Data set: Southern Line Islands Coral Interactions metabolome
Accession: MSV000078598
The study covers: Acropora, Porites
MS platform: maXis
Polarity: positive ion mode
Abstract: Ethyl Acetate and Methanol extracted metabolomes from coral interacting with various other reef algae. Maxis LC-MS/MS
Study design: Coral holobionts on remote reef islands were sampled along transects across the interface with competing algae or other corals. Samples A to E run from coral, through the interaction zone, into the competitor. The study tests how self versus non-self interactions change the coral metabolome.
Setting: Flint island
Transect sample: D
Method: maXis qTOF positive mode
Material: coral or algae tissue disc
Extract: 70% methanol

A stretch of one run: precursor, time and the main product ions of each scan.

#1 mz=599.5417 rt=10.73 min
149.1355 46
226.9538 100
265.1148 51
314.3101 47
315.1716 49
373.2674 55
433.1498 47
513.4728 56
558.5535 53
596.3784 49
597.4901 94
597.5227 86
597.5359 61
597.8917 48

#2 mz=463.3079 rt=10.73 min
123.1156 46
249.1853 42
261.0731 49
261.1097 47
289.2249 51
294.1367 47
314.1372 45
335.1816 58
348.2383 50
401.3431 68
460.3483 52
461.2787 58
461.3122 100
461.3636 97

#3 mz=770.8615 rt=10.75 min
90.9838 18
122.0989 28
158.9640 25
215.1245 18
226.9522 100
264.1725 16
267.1667 16
294.9409 33
361.2226 17
362.9276 62
430.9104 20
477.3153 20
494.5635 19
497.2451 19

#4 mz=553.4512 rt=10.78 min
107.9724 9
109.0654 13
153.0553 20
181.0496 100
182.0566 20
226.9524 16
254.2894 18
282.3182 11
283.3174 11
550.6307 33
551.3618 11
551.4096 12
551.6308 21
553.4562 14

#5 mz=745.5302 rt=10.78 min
226.9526 67
252.1680 26
270.9732 28
323.2143 29
494.5652 64
495.5596 28
688.5093 27
709.3777 34
741.6111 27
742.5292 45
743.4507 85
743.5232 31
743.6028 52
745.5215 100

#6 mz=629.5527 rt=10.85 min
179.1064 25
263.1697 30
295.1502 26
307.1239 31
351.3899 27
361.2630 29
379.3390 26
416.2949 31
529.4442 26
541.5286 33
567.5220 27
571.3452 35
571.5165 28
627.5239 100

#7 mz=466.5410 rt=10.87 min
109.1023 17
137.1342 9
139.0731 9
149.1301 9
163.8862 9
237.1098 10
243.2901 8
254.2877 11
267.1562 8
295.1623 9
401.3417 9
455.3124 9
464.3018 20
466.5348 100

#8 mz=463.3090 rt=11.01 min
193.0841 13
240.1433 15
242.2802 19
249.1081 14
277.1439 25
326.1366 14
346.9496 14
373.2910 15
389.2808 16
445.1519 14
460.2950 15
461.2853 31
461.3570 24
463.3034 100

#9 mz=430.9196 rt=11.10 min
158.9652 100
161.0198 32
176.9768 30
226.9532 75
234.0358 27
275.1233 28
277.1076 26
278.1555 26
288.7573 27
346.2865 32
375.2455 31
428.2870 26
429.2618 52
429.3171 51

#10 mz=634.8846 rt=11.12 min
122.0993 6
158.9653 19
194.0893 5
226.9523 100
227.9534 8
285.1733 5
294.9387 6
331.2062 5
331.9673 5
362.9187 10
625.7212 5
631.5494 5
632.1162 7
632.4225 5

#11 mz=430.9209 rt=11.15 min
56.0244 36
111.0798 40
123.0820 32
132.1070 30
158.9649 100
159.9709 29
226.9497 67
249.1895 31
277.1370 39
309.1607 29
333.2011 27
342.1907 27
429.2284 34
429.2867 43

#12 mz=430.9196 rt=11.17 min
115.0819 41
141.0966 37
158.9638 100
159.0457 37
164.1768 38
191.1392 37
226.9474 57
227.0250 33
312.2903 34
319.2079 34
415.3088 41
428.2349 51
429.2255 34
429.2874 47

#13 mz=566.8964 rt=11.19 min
137.1320 15
158.9644 19
226.9520 100
268.3034 11
282.3183 22
283.3193 11
433.2939 13
510.5484 12
520.5920 10
521.5875 11
522.5585 13
563.3785 25
564.3784 23
565.3594 12

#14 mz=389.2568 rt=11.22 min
66.0128 9
97.0677 8
125.0195 9
135.1139 9
212.1450 8
245.1220 8
247.1704 9
289.1833 9
329.1987 9
329.3540 9
331.1842 12
331.2603 11
387.2293 12
389.2519 100

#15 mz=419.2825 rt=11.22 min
159.1235 78
184.1436 66
227.0279 67
279.1553 81
329.2059 96
331.1854 86
333.1684 97
333.8845 66
347.1534 64
361.2425 100
416.4312 78
417.2536 82
417.2869 92
417.4450 74

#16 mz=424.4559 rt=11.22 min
172.1618 7
179.1064 10
200.2025 18
201.2055 7
213.1521 7
228.2330 16
233.0744 7
244.1134 7
251.1697 7
275.1725 7
309.1714 9
333.2120 7
422.4362 10
424.4503 100

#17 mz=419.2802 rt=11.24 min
221.1113 39
224.0986 26
226.1292 26
262.1473 25
289.1461 27
308.2971 25
331.2495 28
416.3073 25
416.4263 42
417.2594 27
417.2980 33
417.3679 34
417.4251 36
419.2763 100

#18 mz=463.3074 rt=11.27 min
121.0629 10
123.0426 11
155.0752 12
176.9426 12
235.1352 13
405.2878 13
443.3511 11
460.3495 12
461.2043 17
461.2724 15
461.3176 16
461.3639 18
461.7916 17
463.3017 100

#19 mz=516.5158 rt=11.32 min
158.9663 98
188.9772 43
226.9474 54
233.1507 43
282.3103 58
379.1954 46
447.2986 43
449.2411 74
455.3828 49
493.7000 46
497.3640 53
513.3926 77
514.5255 100
516.5103 45

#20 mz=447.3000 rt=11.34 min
122.1015 28
173.7874 24
178.9906 27
188.9935 37
190.9824 23
263.1731 26
265.1431 38
375.2105 24
391.2229 34
445.2484 63
445.2776 27
445.3252 77
445.3668 100
445.4247 29

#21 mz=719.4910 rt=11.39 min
83.9600 22
111.1241 24
181.0859 33
226.9502 67
242.9250 27
311.9339 37
312.0552 24
351.2263 26
658.5009 30
663.4521 31
715.5071 34
716.6147 43
717.5262 43
719.4869 100

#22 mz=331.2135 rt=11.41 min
120.0799 41
122.9076 31
158.0957 74
177.0321 60
180.9677 100
184.1084 43
219.1357 93
231.1337 59
247.1327 74
261.0752 71
263.1277 47
265.1396 43
275.1823 62
329.1938 47

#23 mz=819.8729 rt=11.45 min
226.9532 11
275.1720 10
303.1982 10
327.2114 11
410.4359 100
411.4370 31
412.4333 14
440.1051 10
494.5582 10
498.9241 10
508.5660 20
615.3378 10
663.6416 10
817.6351 11

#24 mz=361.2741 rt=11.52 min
90.9780 55
119.0856 38
158.9650 100
207.1313 30
226.9531 30
247.1615 32
267.9445 37
271.1763 43
283.1539 34
295.1372 38
301.1788 39
303.1959 35
359.1900 31
359.3786 32

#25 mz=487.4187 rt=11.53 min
133.0240 44
156.1079 43
197.1125 42
201.1173 46
216.9156 44
252.9049 44
315.1923 44
327.1263 46
422.2581 42
448.1727 43
485.2329 54
485.2940 59
485.3661 80
485.3989 100

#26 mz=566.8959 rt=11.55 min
158.9641 29
162.0216 8
175.1284 8
226.9500 100
296.3214 7
454.5193 8
518.1594 7
521.5311 8
524.5626 8
545.7130 9
563.3730 11
564.3765 26
564.6215 9
565.3816 15

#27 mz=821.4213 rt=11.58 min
55.8979 5
157.0964 13
161.1061 9
226.9498 10
243.9329 6
434.8893 8
685.4339 100
685.5380 6
685.6378 8
686.4366 76
687.4446 18
818.6485 9
818.6968 10
819.6432 7

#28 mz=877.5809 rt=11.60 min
141.9347 8
212.1176 9
213.1101 20
213.1478 12
215.1259 100
216.1287 29
217.1055 28
218.1218 8
218.9148 11
226.9532 17
289.1730 9
300.2186 9
367.8982 9
664.4426 9

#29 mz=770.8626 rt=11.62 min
108.0821 80
158.9629 21
226.8720 21
226.9525 100
294.9413 49
362.9258 88
364.9267 32
387.2883 21
430.9193 26
444.3038 21
498.9044 21
681.5432 21
703.4996 24
767.6897 43

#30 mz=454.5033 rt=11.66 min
140.1479 34
226.2541 86
230.2460 33
239.8505 30
254.2841 100
258.2812 64
282.3167 50
301.8282 34
357.7200 34
386.2748 29
397.2735 29
436.4883 37
437.4802 36
452.2707 53

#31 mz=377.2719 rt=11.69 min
148.1160 38
149.1351 36
175.0308 39
193.0856 36
255.2396 49
289.2581 54
291.1617 43
315.2733 49
317.2164 39
317.2412 40
319.1852 44
333.2269 65
375.2251 100
375.2528 78

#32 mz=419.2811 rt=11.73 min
97.1051 63
173.0510 52
212.1394 55
238.1182 50
249.1930 52
251.0880 52
333.1651 54
371.1890 52
373.2971 50
401.2986 65
403.1423 51
417.2511 86
417.2955 100
417.3712 54

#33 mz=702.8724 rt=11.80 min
158.9606 9
226.9512 100
294.9390 23
349.1965 8
362.9215 24
403.3264 8
430.9077 21
431.9237 9
433.2111 7
585.5316 7
699.5732 14
699.6219 13
700.4803 9
700.5252 9

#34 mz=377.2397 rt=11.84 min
107.9806 34
129.0552 27
178.9868 27
185.1229 27
213.1117 33
221.1145 33
227.0222 28
253.1074 27
263.1685 29
279.1623 30
290.2271 29
317.2148 31
371.2620 30
375.2398 100

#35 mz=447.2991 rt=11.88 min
125.0465 31
137.1345 31
158.9682 100
178.9933 39
188.9802 44
293.1405 31
313.1556 31
357.2916 31
389.2331 33
403.2055 35
429.2433 32
444.3451 53
445.2461 44
445.3033 89

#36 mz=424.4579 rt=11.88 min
138.0590 51
140.0375 54
161.0857 55
172.1694 100
173.0539 52
173.1703 60
180.9897 59
200.1955 51
219.1216 55
237.1460 53
251.1231 52
261.2208 57
268.3195 58
359.2242 52

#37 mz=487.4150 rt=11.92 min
59.9232 27
111.0087 25
123.0999 26
158.9632 25
191.0789 23
205.1167 23
216.9266 33
226.9534 35
232.1125 29
285.0357 24
291.1705 24
452.2562 30
485.3805 34
487.4157 100

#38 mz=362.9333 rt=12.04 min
110.9206 12
158.9659 41
179.1417 28
195.0138 12
211.0999 12
226.9499 60
237.1119 12
275.1986 13
293.1689 17
295.1539 13
307.1438 13
360.2517 16
361.2086 29
361.2706 100

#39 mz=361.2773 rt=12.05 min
90.9760 70
97.0698 51
105.0780 56
133.1019 43
135.0793 40
139.0802 38
158.9643 55
166.1310 48
179.1448 100
218.1207 39
226.9515 65
256.1234 45
266.2235 39
275.2014 46

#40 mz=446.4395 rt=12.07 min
158.9692 100
174.9375 53
177.0826 60
224.0957 67
227.0311 60
245.0661 59
335.1807 59
343.1933 57
345.2057 71
350.8047 52
366.0227 53
389.2868 52
399.2317 54
400.2951 52

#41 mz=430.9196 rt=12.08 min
82.9381 10
158.9649 75
163.1533 9
226.9514 100
227.9591 17
228.9501 8
251.0911 8
319.1832 11
349.0883 9
371.2158 8
429.2237 13
429.2587 27
429.2937 17
429.3333 14

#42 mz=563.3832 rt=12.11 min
158.9651 38
226.9533 100
230.0219 12
235.1302 17
251.1322 21
282.3175 30
283.3098 16
293.1435 25
520.5901 12
560.4222 12
560.5074 17
561.3542 35
561.4348 18
563.3779 57

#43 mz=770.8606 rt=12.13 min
108.0820 22
226.9507 100
227.9551 21
294.9452 17
309.0073 16
312.8185 15
362.9254 76
430.9148 36
431.9126 18
456.7707 14
522.6027 29
566.8943 14
767.6259 23
768.6712 17

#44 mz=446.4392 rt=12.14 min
82.0704 74
158.9681 90
219.1478 67
248.0570 68
261.1464 67
286.1657 64
333.2051 90
356.3549 68
359.2576 100
385.2741 66
401.3341 82
427.2332 68
443.2790 83
443.3483 68

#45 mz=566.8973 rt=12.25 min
125.0263 7
158.9639 29
226.9514 100
227.9549 14
282.3160 21
283.3228 7
300.2260 8
510.5652 10
520.5811 8
521.5727 8
524.3344 9
563.3784 20
564.3796 17
565.3688 12

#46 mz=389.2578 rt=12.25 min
132.9849 8
164.9276 8
167.0276 7
181.0778 9
183.0651 9
222.1137 9
265.0980 8
273.1823 8
303.1956 10
331.1850 16
345.1653 8
373.2781 8
387.2393 17
389.2523 100

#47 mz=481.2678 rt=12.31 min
181.0780 41
193.0851 35
207.9629 28
209.1557 28
346.1837 27
353.0792 28
393.7473 30
419.2298 30
437.7843 27
449.2376 38
478.3212 42
479.2771 41
479.3624 32
481.2653 100

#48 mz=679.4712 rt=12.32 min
130.1590 23
135.0133 24
226.9485 61
239.7341 24
248.1800 24
430.9215 32
551.3312 28
607.3961 61
607.4431 35
608.3972 24
676.6635 28
676.7666 31
677.8101 24
679.4647 100

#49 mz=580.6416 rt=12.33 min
193.0875 31
226.9555 29
242.9273 29
249.1907 20
254.2913 34
263.1257 20
282.3138 100
283.3200 24
284.2925 30
286.3129 20
351.1490 23
381.2542 21
578.3220 34
578.3885 31

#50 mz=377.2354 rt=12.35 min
103.0195 36
121.0571 35
193.0866 32
207.0654 33
219.1451 34
223.0961 39
261.1209 32
305.1640 32
320.1978 32
333.2781 34
353.2361 42
359.1485 35
359.2617 42
375.2466 100

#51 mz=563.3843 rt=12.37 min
158.9646 14
219.1420 11
226.9540 100
282.3146 10
336.1801 12
506.5647 16
510.5537 13
520.5795 18
560.4411 12
561.3531 17
561.3954 21
561.4494 13
561.5299 10
563.3818 40

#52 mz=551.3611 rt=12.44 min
215.1268 49
226.2584 24
237.1117 25
254.2802 29
268.2953 30
282.3129 100
283.3189 25
464.5131 36
483.2933 38
492.5489 59
493.5598 44
548.3704 34
549.3652 29
551.3567 61

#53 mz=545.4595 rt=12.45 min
107.9660 54
143.0728 50
165.0910 55
226.9606 73
233.1868 50
277.0676 60
332.2101 56
375.2490 49
407.1962 52
485.3372 52
543.3584 66
543.4011 64
543.4464 52
543.5062 100

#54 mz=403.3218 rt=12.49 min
123.0778 69
137.0574 60
219.1449 60
253.1390 73
260.1342 71
271.1499 67
277.1706 61
331.1339 69
331.1774 63
331.2189 100
333.2669 70
337.1631 71
357.7126 64
403.3204 94

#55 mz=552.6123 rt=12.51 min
226.2475 53
226.9517 46
254.2849 100
282.3161 84
435.2754 41
450.4368 35
473.3278 35
483.3000 55
492.5444 89
492.5748 38
493.5524 57
503.2973 39
550.4595 53
550.5994 80

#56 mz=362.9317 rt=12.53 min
113.0561 19
123.1129 20
158.9639 59
226.9493 70
273.1455 32
278.1915 21
289.1491 21
293.1701 39
294.2616 18
301.1399 60
305.2108 36
337.7429 21
361.2289 78
361.2694 100

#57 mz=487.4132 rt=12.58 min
161.0577 20
175.0281 23
226.9532 42
253.1464 25
253.8456 22
291.1907 22
375.3288 23
429.3406 25
430.3034 22
431.3554 22
443.2392 24
469.3247 22
485.3737 44
487.4115 100

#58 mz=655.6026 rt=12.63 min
107.9722 32
179.0719 32
226.9536 30
237.1056 31
244.9264 31
286.1318 31
291.1633 29
331.2640 32
332.0723 31
357.1629 31
588.4555 44
653.5040 35
653.5798 100
653.9217 32

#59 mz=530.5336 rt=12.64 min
138.0588 14
226.9505 23
233.0929 14
247.0988 15
305.1649 14
319.1691 17
319.2047 16
329.1630 14
432.1718 14
471.3806 16
496.3304 15
513.3814 17
527.4474 20
530.5270 100

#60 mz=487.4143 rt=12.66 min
71.9847 26
158.9634 34
217.1137 27
273.1034 27
401.2265 32
404.3141 28
422.2946 28
430.3167 27
484.3255 27
485.2916 40
485.3456 39
485.3810 36
485.4098 63
487.4095 100

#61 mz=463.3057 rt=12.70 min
165.0883 25
192.0757 19
203.1059 17
222.1185 21
249.1832 17
293.1770 29
377.1931 18
401.2233 17
401.3043 20
461.2419 28
461.2725 30
461.2820 37
461.3545 30
463.3046 100

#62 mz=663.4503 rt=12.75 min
226.9489 77
337.2430 54
405.3196 51
445.1483 52
530.5375 56
561.3385 56
595.3571 51
659.5342 53
660.4894 78
661.3650 71
661.4374 100
661.4728 83
661.5275 62
661.5773 50

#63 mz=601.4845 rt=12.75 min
195.1030 31
226.9511 100
362.9276 46
379.2818 35
405.1954 29
431.3475 41
485.4040 29
528.4994 31
598.9022 48
599.4028 37
599.4388 29
599.4839 62
599.5286 67
601.4839 62

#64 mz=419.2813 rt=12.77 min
125.1063 29
134.0357 26
165.0935 27
195.0609 26
207.1337 30
221.0817 29
257.1475 29
284.3032 28
317.2169 33
355.2620 26
361.2336 35
401.2980 27
417.2420 60
417.2919 100

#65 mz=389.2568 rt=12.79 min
188.1108 48
205.0835 54
235.1300 49
241.8674 54
245.1627 43
271.1497 63
277.1174 49
287.1428 76
331.1673 58
333.1669 43
361.1234 43
369.2167 47
373.2639 48
387.2346 100

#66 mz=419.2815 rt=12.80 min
69.9342 71
155.0701 65
159.9733 74
173.0431 71
293.1331 83
316.1431 83
345.1244 94
349.1999 88
352.2488 70
359.1767 92
401.2980 65
417.2562 100
417.2977 83
417.3405 84

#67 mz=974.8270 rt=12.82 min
158.9673 28
226.9552 47
317.2095 32
362.9272 74
430.9080 51
466.5009 85
467.5056 39
498.9070 27
508.5440 100
509.5466 49
566.9056 28
567.8923 39
634.8796 70
970.6821 29

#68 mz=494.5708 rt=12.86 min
111.1155 7
149.1714 6
158.9663 17
165.0680 5
165.0929 6
177.0878 6
209.1149 7
226.9512 16
243.2901 5
270.3145 7
279.1487 7
363.1760 6
437.2546 6
494.5677 100

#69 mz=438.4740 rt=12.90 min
113.0011 12
171.1031 14
186.1874 19
192.9982 12
195.0997 12
214.2136 23
242.2542 13
311.1096 14
324.1875 12
353.2316 12
365.9576 12
371.1657 17
436.3601 15
438.4685 100

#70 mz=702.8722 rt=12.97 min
117.0247 8
158.9627 13
190.1062 9
226.9524 100
227.9563 12
232.9016 7
294.9385 16
319.2119 8
362.9265 31
430.9115 15
699.5304 12
699.5826 11
699.6238 14
700.6039 11

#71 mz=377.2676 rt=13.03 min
109.1003 45
173.0563 45
175.0311 43
193.0869 56
221.1293 47
237.1028 52
248.1730 43
249.0862 51
291.2213 53
319.1864 43
322.2057 45
323.1317 46
375.2508 100
377.2685 65

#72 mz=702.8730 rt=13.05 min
139.0713 12
158.9663 20
226.9527 79
242.9361 23
294.9406 23
305.1750 12
362.9285 68
430.9150 100
431.9216 18
498.9077 26
507.2770 12
581.5402 14
634.8696 18
699.5521 15

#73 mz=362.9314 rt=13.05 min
158.9643 100
178.0858 18
187.0728 14
204.0980 13
226.9511 43
232.1313 16
235.1308 26
247.2152 14
277.2177 14
291.1678 14
297.1173 14
301.1275 14
361.2272 45
361.2748 63

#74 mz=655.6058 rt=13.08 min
123.0492 26
137.0575 24
158.9600 24
226.9536 42
242.9275 33
385.1690 34
623.3842 26
650.9844 25
651.2891 27
653.2953 39
653.3671 29
653.4791 36
653.5826 50
655.5986 100

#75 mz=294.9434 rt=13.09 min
90.9771 26
122.1036 24
123.0423 22
149.1373 23
158.9630 100
163.0820 28
195.1026 30
205.1192 43
207.0956 24
225.1038 23
226.9563 26
227.1329 32
235.1421 25
293.1684 36

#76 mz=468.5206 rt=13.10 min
109.1034 20
114.1359 21
172.1135 36
226.2519 23
240.2655 23
254.2809 30
268.2960 30
314.3336 20
408.2517 24
450.5092 27
466.2321 22
466.4966 20
466.5318 32
468.5138 100

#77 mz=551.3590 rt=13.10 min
152.1469 26
158.9613 36
228.2351 24
261.0753 24
279.1287 25
282.3211 34
283.3195 29
363.2898 24
451.2519 46
464.5152 28
483.2882 53
548.8223 27
549.3263 38
551.3512 100

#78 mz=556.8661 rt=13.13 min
197.1122 26
199.9952 24
216.9245 78
217.0461 24
218.9179 39
226.9507 98
286.9101 24
301.1818 24
353.0935 23
366.8990 33
525.3325 26
554.3726 100
554.8833 39
555.3533 38

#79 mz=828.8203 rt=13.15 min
226.9513 100
268.9651 22
299.0567 20
355.0701 84
362.9273 27
420.8888 84
430.9165 55
488.8760 30
503.0813 20
563.2874 22
624.8647 32
759.5732 73
760.5888 39
761.5985 23

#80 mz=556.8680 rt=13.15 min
135.0493 12
158.9651 48
163.1280 12
197.1236 14
216.9222 46
218.9157 17
226.9528 100
230.9375 14
268.9618 12
283.0566 14
392.2436 12
518.3359 15
522.2902 13
554.8579 23

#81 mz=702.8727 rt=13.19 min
139.1082 2
158.9646 16
226.9520 100
227.9534 3
228.9609 3
294.9391 9
361.2327 2
362.9260 31
363.9274 2
430.9171 10
431.9198 4
434.8923 2
498.9056 5
700.4748 4

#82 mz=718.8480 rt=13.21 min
106.9717 16
158.9677 26
174.9410 14
226.9492 28
242.9259 100
325.0200 16
362.9241 26
377.1681 15
378.9041 41
430.9154 27
446.8896 21
447.9112 15
450.2309 15
715.5816 16

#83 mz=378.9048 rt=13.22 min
106.9529 100
109.1045 42
133.0262 37
193.1949 51
225.0563 34
235.1516 36
239.0836 34
242.9025 37
252.1583 46
304.1946 38
361.2409 36
376.2513 47
377.1276 34
377.2634 75

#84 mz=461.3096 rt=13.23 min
178.9840 62
187.1456 75
193.0840 80
217.1164 66
223.9616 69
259.1622 70
317.2090 75
319.1830 66
331.2024 67
335.2133 64
367.3132 100
390.2511 70
421.4315 75
459.3220 69

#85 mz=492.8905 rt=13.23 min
158.9629 35
220.9351 100
221.9289 22
251.1382 22
287.0954 25
288.9230 37
315.0716 25
326.8125 24
336.8198 22
373.2122 24
381.1477 22
421.3376 29
462.8475 23
491.3140 28

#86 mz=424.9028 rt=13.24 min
197.0562 16
220.9321 50
221.1320 14
221.9378 22
277.0676 16
278.9691 14
288.9216 100
295.2119 15
363.2140 15
373.2557 16
390.2197 14
405.2627 16
423.2340 14
423.3500 15

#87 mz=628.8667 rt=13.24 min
117.0891 29
119.0853 28
127.1134 30
135.0561 33
158.9679 46
189.1138 28
220.9358 54
236.9113 34
250.9427 36
288.9235 100
291.1870 28
329.2024 32
460.2563 28
516.8047 39

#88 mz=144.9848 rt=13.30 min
56.0111 47
97.9935 45
103.9562 39
121.9695 43
122.8371 36
131.9614 100
133.9551 22

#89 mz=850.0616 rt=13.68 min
135.0516 30
549.3544 39
578.9351 27
638.7023 32
645.7586 38
654.6195 30
680.7593 45
685.7589 36
688.3412 24
739.6969 25
807.9930 100
808.0927 22
809.0068 26
823.0069 30

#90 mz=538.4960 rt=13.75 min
104.8760 76
246.9733 67
263.1375 64
285.9667 60
354.7857 73
375.8313 91
386.4689 76
388.0171 69
392.3416 100
394.1374 60
404.2416 58
425.8598 60
432.4898 82
507.5171 67
